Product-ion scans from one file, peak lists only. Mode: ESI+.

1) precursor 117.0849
strong (>30%): 117.085
medium (5-30%): 89.090
weak (<5%): 84.060 114.066

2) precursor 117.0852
strong (>30%): 117.085
medium (5-30%): 89.090

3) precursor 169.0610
strong (>30%): 121.010 169.061
medium (5-30%): 62.982
weak (<5%): 96.044 111.080 124.087 126.055 152.035

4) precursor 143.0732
strong (>30%): 143.073
weak (<5%): 115.054 117.058

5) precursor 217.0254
strong (>30%): 217.025
medium (5-30%): 62.982 123.064
weak (<5%): 121.065 198.008 200.112

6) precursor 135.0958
strong (>30%): 93.074 135.096
weak (<5%): 94.077 117.088 118.070

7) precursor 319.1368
strong (>30%): 319.136
weak (<5%): 143.060 261.132 262.035

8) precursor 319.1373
strong (>30%): 319.137
medium (5-30%): 57.070
weak (<5%): 107.085 143.974 217.104 231.931 247.119 301.292

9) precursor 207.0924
strong (>30%): 180.121 207.092
medium (5-30%): 80.049 180.080 181.124
weak (<5%): 60.064 149.096 179.062 190.065

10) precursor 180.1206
strong (>30%): 180.121
weak (<5%): 80.049 101.079 120.082

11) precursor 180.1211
strong (>30%): 180.121
medium (5-30%): 80.050 97.076 141.953
weak (<5%): 73.029 101.079 108.080 110.059 118.086 130.048 143.042 152.083 162.128

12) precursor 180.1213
strong (>30%): 180.121
medium (5-30%): 80.049
weak (<5%): 95.974 108.081 138.100

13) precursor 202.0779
strong (>30%): 202.078
weak (<5%): 99.066 144.101 156.175

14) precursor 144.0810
strong (>30%): 144.081
weak (<5%): 56.049 57.070 102.954 103.054 103.956 121.966 130.960 131.962

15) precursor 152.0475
strong (>30%): 152.049
medium (5-30%): 108.080
weak (<5%): 59.073 106.065

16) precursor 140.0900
strong (>30%): 140.090
weak (<5%): 97.084 98.961 102.063 114.062 126.967

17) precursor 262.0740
strong (>30%): 262.073
medium (5-30%): 59.060 79.054 91.054 105.071 109.065 125.060 136.969 164.034 202.100 215.062 221.084 234.080
weak (<5%): 178.130

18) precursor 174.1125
strong (>30%): 162.112 174.115

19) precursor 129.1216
strong (>30%): 112.095 129.121
weak (<5%): 68.049 100.095

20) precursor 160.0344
strong (>30%): 160.035
medium (5-30%): 73.029 77.109 90.977 116.047
weak (<5%): 72.080 145.101

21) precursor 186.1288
strong (>30%): 100.967 186.129
weak (<5%): 59.940 87.091 99.959 117.969 132.011 144.957 154.123 171.104

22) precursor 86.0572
strong (>30%): 86.057
medium (5-30%): 58.062
weak (<5%): 58.088 68.049

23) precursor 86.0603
strong (>30%): 86.060
weak (<5%): 58.995 69.033

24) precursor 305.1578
strong (>30%): 305.157
weak (<5%): 59.049 91.054 95.085 113.094 121.101 155.071 164.135 167.987 175.076 182.190 213.241 231.074 250.135 259.046 261.031 265.025 287.131

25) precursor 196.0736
strong (>30%): 196.073
medium (5-30%): 114.091 152.098
weak (<5%): 124.103

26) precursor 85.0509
strong (>30%): 85.050
weak (<5%): 57.053

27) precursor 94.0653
strong (>30%): 94.065
weak (<5%): 93.057

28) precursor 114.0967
strong (>30%): 55.054 60.064 86.079 86.097 87.085 96.063

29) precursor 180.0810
strong (>30%): 180.081

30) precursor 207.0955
strong (>30%): 207.095
medium (5-30%): 105.071 129.072 167.052 189.127
weak (<5%): 107.087 151.111
